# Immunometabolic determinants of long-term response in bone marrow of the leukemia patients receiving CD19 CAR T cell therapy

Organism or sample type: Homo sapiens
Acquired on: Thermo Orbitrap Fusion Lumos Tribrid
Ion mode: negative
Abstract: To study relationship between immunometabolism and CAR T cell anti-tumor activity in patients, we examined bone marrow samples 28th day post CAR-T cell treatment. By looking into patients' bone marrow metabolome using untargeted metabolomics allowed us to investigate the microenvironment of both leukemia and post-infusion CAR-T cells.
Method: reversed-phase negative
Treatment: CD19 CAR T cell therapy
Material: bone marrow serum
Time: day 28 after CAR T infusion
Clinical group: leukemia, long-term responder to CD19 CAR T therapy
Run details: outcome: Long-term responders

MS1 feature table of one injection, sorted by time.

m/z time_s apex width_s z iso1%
555.0089 548 2.5e5 5 - -
143.0714 548 2.4e5 45 - -
164.9968 548 2.0e5 5 - -
369.0164 549 5.9e5 56 - -
495.3321 549 4.7e5 3 - -
367.0197 549 8.1e5 53 - -
343.0196 549 6.6e5 63 - -
364.9856 549 4.7e5 16 - -
449.3276 550 1.1e6 4 - -
377.0044 550 9.5e5 49 - -
515.2993 550 7.5e5 3 - -
389.0230 550 5.8e5 43 - -
401.0420 550 5.8e5 57 - -
424.9867 550 4.5e5 51 - -
221.0039 550 3.0e5 103 - -
271.0184 550 2.6e5 4 - -
129.9363 550 2.5e5 5 - -
591.0485 550 2.4e5 7 - -
391.0203 551 5.5e5 42 - -
304.9862 551 4.8e5 66 - -
351.0259 551 3.6e5 43 - -
357.0352 551 2.6e5 8 - -
402.9841 551 2.4e5 8 - -
431.1386 551 2.4e5 3 - -
321.1475 551 6.9e5 6 - -
397.1694 552 2.3e5 2 - -
407.0142 553 7.4e5 46 - -
341.2334 553 4.8e5 6 - -
592.3626 553 3.6e5 14 - -
475.0594 553 2.2e5 3 - -
437.0426 553 3.0e5 23 - -
423.0274 554 4.4e5 54 - -
258.9812 554 2.8e5 4 - -
405.0363 554 2.6e5 21 - -
593.0265 554 2.5e5 7 - -
447.0643 554 2.2e5 8 - -
565.0318 554 3.5e5 40 - -
457.0492 554 2.4e5 4 - -
271.1914 555 1.0e6 3 - -
421.0607 555 7.0e5 7 - -
553.0322 555 2.5e5 25 - -
477.0553 555 2.4e5 5 - -
285.2070 556 1.1e6 4 - -
383.0317 556 4.7e5 34 - -
541.0507 556 3.5e5 59 - -
415.0578 556 3.0e5 36 - -
575.0353 556 2.9e5 5 - -
391.0394 556 2.4e5 38 - -
551.2865 556 8.2e5 4 - -
525.3423 556 6.0e5 2 - -
473.0432 556 4.1e5 45 - -
431.0524 556 2.8e5 21 - -
129.0557 556 2.5e5 8 - -
415.0020 557 1.1e6 48 - -
435.0080 557 1.1e6 44 - -
431.0329 557 6.2e5 50 - -
443.0335 557 4.7e5 51 - -
585.0188 557 3.1e5 11 - -
102.9335 557 2.9e5 5 - -
390.9837 557 2.8e5 18 - -
503.0531 557 2.7e5 15 - -
569.3654 557 2.2e5 4 - -
218.9884 557 3.1e5 5 - -
392.9984 558 8.0e5 45 - -
401.0231 558 7.0e5 43 - -
375.0262 558 4.9e5 65 - -
850.5610 558 3.2e5 4 - -
415.0389 558 2.9e5 23 - -
378.9832 558 2.4e5 15 - -
777.5492 558 2.4e5 11 - -
516.9932 558 2.3e5 5 - -
307.1917 559 1.1e6 6 - -
452.9987 559 1.0e6 36 - -
387.0075 559 8.6e5 48 - -
409.0115 559 8.2e5 48 - -
507.0274 559 7.2e5 43 - -
421.0296 559 6.8e5 36 - -
448.9866 559 4.9e5 46 - -
413.0423 559 4.3e5 49 - -
521.0434 559 4.3e5 50 - -
838.5970 559 2.9e5 9 - -
575.0536 559 2.5e5 12 - -
557.0442 559 2.4e5 4 - -
441.0182 560 7.0e5 57 - -
495.0458 560 4.3e5 49 - -
400.9864 560 5.0e5 43 - -
493.0496 560 4.4e5 52 - -
441.0366 560 4.2e5 50 - -
591.0482 560 3.1e5 8 - -
477.0553 560 2.6e5 8 - -
441.0709 561 1.1e6 3 - -
509.0241 561 7.4e5 54 - -
422.0679 561 4.3e5 2 - -
475.0399 561 4.2e5 56 - -
509.0601 561 3.5e5 3 - -
459.0470 561 3.3e5 71 - -
627.0298 561 3.0e5 9 - -
320.9791 561 2.5e5 5 - -
584.0362 561 1.2e6 2 - -
585.0359 561 1.1e6 2 - -
327.1815 561 9.1e5 2 - -
471.0270 561 6.4e5 47 - -
449.0433 561 4.7e5 52 - -
465.0549 561 4.0e5 57 - -
481.0497 561 3.9e5 46 - -
573.0187 561 3.5e5 14 - -
425.0427 561 2.5e5 16 - -
372.9913 562 8.8e5 34 - -
381.0177 562 8.1e5 97 - -
394.9953 562 7.6e5 50 - -
368.9793 562 4.3e5 27 - -
524.9989 562 4.1e5 46 - -
587.0351 562 3.9e5 4 - -
507.0460 562 3.3e5 30 - -
383.0509 562 2.6e5 4 - -
447.0084 563 1.0e6 44 - -
451.0209 563 7.5e5 56 - -
360.9917 563 6.8e5 28 - -
340.9850 563 6.5e5 36 - -
491.0337 563 6.1e5 43 - -
388.9856 563 5.4e5 34 - -
465.0370 563 4.1e5 67 - -
547.0413 563 2.8e5 51 - -
197.0031 563 2.8e5 26 - -
575.0351 563 2.7e5 5 - -
449.3277 563 1.1e6 3 - -
419.0142 563 9.1e5 43 - -
248.9960 563 6.4e5 91 - -
355.0723 563 4.7e5 6 - -
399.0623 564 7.9e5 6 - -
493.0304 564 6.3e5 44 - -
494.3253 564 5.4e5 14 - -
433.0300 564 5.1e5 56 - -
455.0338 564 4.4e5 61 - -
571.0408 564 4.2e5 48 - -
492.9927 564 3.7e5 53 - -
553.0500 564 3.6e5 18 - -
494.9893 564 3.2e5 17 - -
548.9994 564 2.7e5 5 - -
378.9829 564 2.2e5 4 - -
488.9989 564 6.8e5 45 - -
513.0363 564 6.4e5 44 - -
282.9811 564 5.6e5 36 - -
453.0365 564 4.2e5 45 - -
519.0468 564 2.4e5 5 - -
505.0312 565 4.8e5 53 - -
559.0024 565 2.2e5 4 - -
412.9864 566 4.7e5 43 - -
439.0205 566 6.8e5 42 - -
505.0495 566 3.2e5 32 - -
597.0183 567 3.3e5 21 - -
474.9829 567 2.7e5 5 - -
261.9140 567 2.7e5 4 - -
265.0100 567 2.6e5 4 - -
591.0282 567 2.3e5 5 - -
599.0350 567 3.8e5 24 - -
313.2387 567 2.7e5 9 - -
509.0611 567 2.2e5 5 - -
507.0650 567 2.2e5 5 - -
469.0114 568 8.0e5 54 - -
404.9988 568 7.2e5 43 - -
506.9893 568 3.7e5 21 - -
436.9866 568 3.5e5 51 - -
538.9960 568 3.5e5 23 - -
485.0431 568 3.2e5 40 - -
402.9833 568 2.9e5 8 - -
631.3472 568 8.2e5 5 - -
269.0023 568 7.3e5 84 - -
523.0402 568 4.5e5 46 - -
341.0228 568 2.5e5 5 - -
483.0274 569 5.9e5 52 - -
503.0338 569 5.2e5 41 - -
209.0038 569 2.4e5 6 - -
437.0050 570 8.2e5 46 - -
491.0149 570 7.6e5 52 - -
432.9926 570 7.4e5 40 - -
525.0369 570 4.3e5 56 - -
587.0149 570 3.6e5 15 - -
535.0402 570 3.5e5 30 - -
617.0253 570 2.8e5 8 - -
361.0292 570 2.7e5 9 - -
514.9956 570 3.7e5 52 - -
571.0210 570 3.6e5 41 - -
460.9865 570 3.3e5 25 - -
591.0483 570 2.7e5 5 - -
497.0428 571 3.4e5 39 - -
555.0468 571 3.4e5 27 - -
573.0374 571 3.3e5 37 - -
426.9831 571 3.3e5 29 - -
438.9831 571 3.2e5 22 - -
306.9823 571 3.2e5 11 - -
575.0346 571 2.6e5 5 - -
544.2684 571 2.6e5 11 - -
376.9853 572 5.9e5 23 - -
533.0246 572 4.9e5 71 - -
497.0611 572 3.8e5 36 - -
553.0309 572 3.7e5 46 - -
537.0380 572 3.7e5 73 - -
471.0463 572 3.3e5 57 - -
246.9814 572 2.9e5 6 - -
489.0178 573 7.5e5 46 - -
231.9317 573 4.7e5 117 - -
146.9386 573 3.0e5 12 - -
236.9793 573 3.0e5 24 - -
591.0280 573 2.8e5 4 - -
583.0220 573 2.6e5 13 - -
517.0489 573 2.6e5 6 - -
504.9926 573 3.1e5 31 - -
209.0038 573 2.3e5 9 - -
379.1914 574 4.3e5 2 - -
593.0247 574 3.4e5 24 - -
462.9831 575 2.5e5 11 - -
515.0337 577 4.9e5 47 - -
872.5606 577 3.1e5 41 - -
557.0052 577 2.9e5 17 - -
526.3517 577 8.7e5 16 - -
471.2425 577 7.9e5 7 - -
454.9957 577 6.1e5 47 - -
470.9891 577 5.2e5 31 - -
543.0278 577 4.7e5 66 - -
390.9825 577 3.8e5 24 - -
527.0521 577 3.4e5 33 - -
129.9363 577 3.2e5 51 - -
553.0500 577 2.9e5 4 - -
502.9954 578 5.4e5 36 - -
535.0019 578 4.5e5 54 - -
575.0534 578 4.1e5 37 - -
450.9831 578 3.6e5 31 - -
559.0020 578 3.4e5 8 - -
591.0278 578 3.2e5 7 - -
609.0384 578 2.7e5 7 - -
246.9814 578 2.4e5 9 - -
431.3171 579 8.1e5 3 - -
525.0559 579 3.9e5 66 - -
466.3305 579 3.6e5 14 - -
282.9812 579 2.7e5 3 - -
516.9927 579 2.4e5 3 - -
130.9925 579 2.3e5 6 - -
595.3859 579 1.2e6 3 1 32
512.2994 579 5.0e5 3 - -
265.0101 579 2.7e5 13 - -
813.5846 580 2.3e5 5 - -
245.0032 581 2.9e5 17 - -
527.3554 581 2.7e5 8 - -
551.0152 582 3.8e5 83 - -
190.9283 582 3.2e5 53 - -
414.9829 582 2.8e5 17 - -
242.9866 583 6.5e5 49 - -
482.9892 583 4.5e5 38 - -
563.0535 583 3.5e5 27 - -
271.2278 583 3.5e5 4 - -
557.0626 583 2.8e5 7 - -
313.2388 583 2.6e5 2 - -
173.9262 583 2.2e5 8 - -
347.1629 583 4.9e5 8 - -
422.9899 583 4.4e5 54 - -
545.0431 583 4.0e5 61 - -
372.1429 583 3.9e5 44 - -
531.0467 583 3.7e5 61 - -
494.9895 583 2.4e5 4 - -
299.2230 584 5.9e5 5 - -
458.9894 584 4.0e5 53 - -
581.0443 584 4.0e5 53 - -
529.0675 584 3.2e5 18 - -
793.5360 584 3.2e5 61 - -
306.9821 584 2.8e5 3 - -
605.0253 584 2.8e5 5 - -
472.9856 584 2.7e5 10 - -
218.9883 584 2.5e5 5 - -
550.2459 584 2.2e5 7 - -
565.0308 584 2.9e5 13 - -
557.0048 584 2.8e5 15 - -
307.0188 584 2.5e5 12 - -
258.9813 584 2.4e5 4 - -
130.9925 585 2.7e5 5 - -
500.2785 586 1.2e6 2 - -
178.2946 586 6.8e5 12 - -
502.2940 586 4.4e5 5 - -
487.0401 586 2.3e5 7 - -
245.1031 586 2.6e5 5 - -
283.0797 587 7.0e5 4 - -
587.0148 587 2.7e5 2 - -
599.0349 589 4.3e5 32 - -
205.0092 589 2.4e5 8 - -
337.2386 589 6.4e5 2 - -
497.0611 589 2.1e5 10 - -
870.5481 590 8.8e5 105 - -
762.5084 590 3.8e5 51 - -
749.5744 590 2.6e5 4 - -
743.5433 590 9.2e5 86 - -
295.2280 590 5.6e5 3 - -
474.9635 590 3.7e5 4 - -
441.0364 590 3.2e5 7 - -
116.9957 590 2.1e5 4 - -
568.2659 591 6.0e5 2 - -
769.5585 591 3.7e5 60 - -
896.5630 591 3.6e5 75 - -
898.5778 591 2.3e5 21 - -
516.9929 591 2.2e5 7 - -
776.5455 592 1.1e6 83 - -
383.2803 592 4.5e5 5 - -
773.5822 592 4.5e5 60 - -
871.5515 592 4.3e5 97 - -
481.3537 592 4.0e5 9 - -
894.5484 592 2.1e5 6 - -
494.9896 592 2.2e5 3 - -
553.0500 593 2.4e5 5 - -
846.5853 593 2.3e5 15 - -
154.9926 593 2.3e5 3 - -
129.0557 593 2.3e5 7 - -
178.2979 594 6.2e5 8 - -
850.5607 595 4.8e5 65 - -
839.6004 595 3.6e5 67 - -
603.0475 595 2.5e5 5 - -
748.5697 595 7.1e5 65 - -
625.0504 595 2.9e5 16 - -
173.9262 595 2.8e5 3 - -
536.9989 595 2.3e5 8 - -
856.6043 596 1.0e6 99 - -
552.3676 596 7.7e5 14 - -
777.5489 596 5.8e5 58 - -
770.5699 596 4.6e5 93 - -
800.5452 596 4.3e5 64 - -
775.5968 596 3.1e5 31 - -
875.4940 596 3.0e5 47 - -
818.5465 596 2.9e5 4 - -
643.0406 596 2.8e5 9 - -
257.0036 596 2.7e5 29 - -
563.0534 596 2.6e5 6 - -
811.5694 596 2.6e5 13 - -
130.9925 596 2.6e5 9 - -
436.9865 596 2.5e5 10 - -
465.0365 596 2.4e5 9 - -
424.9867 596 2.2e5 10 - -
331.0199 597 3.2e5 24 - -
504.9926 597 2.9e5 3 - -
553.3710 597 2.7e5 10 - -
609.0180 597 2.4e5 5 - -
810.5661 598 4.3e5 87 - -
337.2386 598 3.8e5 6 - -
375.0259 598 2.5e5 27 - -
526.9957 598 2.4e5 10 - -
613.0307 599 2.2e5 5 - -
631.0412 599 2.4e5 6 - -
606.3033 600 2.8e5 3 - -
473.0430 600 2.5e5 12 - -
621.0381 600 2.4e5 4 - -
294.9824 600 2.0e5 3 - -
297.2437 601 8.2e5 3 - -
813.5849 602 3.1e5 35 - -
816.5764 602 3.0e5 54 - -
794.5345 602 2.6e5 23 - -
818.5477 602 2.3e5 5 - -
595.0409 602 2.1e5 5 - -
251.0959 603 1.1e6 12 - -
768.5550 603 7.2e5 94 - -
838.5968 603 6.6e5 93 - -
874.4911 603 5.2e5 81 - -
857.6092 603 4.8e5 68 - -
423.0272 603 2.5e5 13 - -
103.9314 603 2.4e5 17 - -
744.5529 603 6.3e5 66 1 50
767.5432 603 2.6e5 16 - -
192.9894 603 2.4e5 21 - -
599.0146 603 2.1e5 8 - -
399.1849 604 8.3e5 11 - -
812.5812 604 6.1e5 75 - -
325.2386 604 4.1e5 9 - -
593.0244 604 3.0e5 7 - -
218.9883 604 2.7e5 19 - -
215.0924 604 2.4e5 15 - -
749.5751 604 2.3e5 12 - -
687.5454 605 3.2e5 34 - -
661.0316 605 2.9e5 5 - -
173.9262 605 2.5e5 12 - -
258.9813 605 2.1e5 15 - -
116.9957 605 2.1e5 13 - -
146.9234 605 9.6e5 84 - -
104.9290 605 3.4e5 59 - -
516.9927 605 1.9e5 8 - -
617.0251 606 2.6e5 17 - -
609.0383 606 2.4e5 9 - -
639.0284 606 2.3e5 4 - -
621.0379 606 2.2e5 7 - -
441.0364 606 2.1e5 9 - -
806.5821 606 7.9e5 89 - -
285.1260 606 5.3e5 13 - -
194.9243 606 5.0e5 88 - -
950.4916 606 4.7e5 57 - -
343.8531 606 4.1e5 58 - -
435.1463 606 3.4e5 12 - -
953.4990 606 2.7e5 29 - -
277.0096 606 2.3e5 15 - -
245.0035 606 2.3e5 10 - -
505.3134 607 4.3e5 3 - -
851.5641 607 3.1e5 25 - -
557.0050 607 2.5e5 5 - -
605.0254 607 2.0e5 4 - -
526.2942 608 8.3e5 3 - -
363.2542 608 3.4e5 6 - -
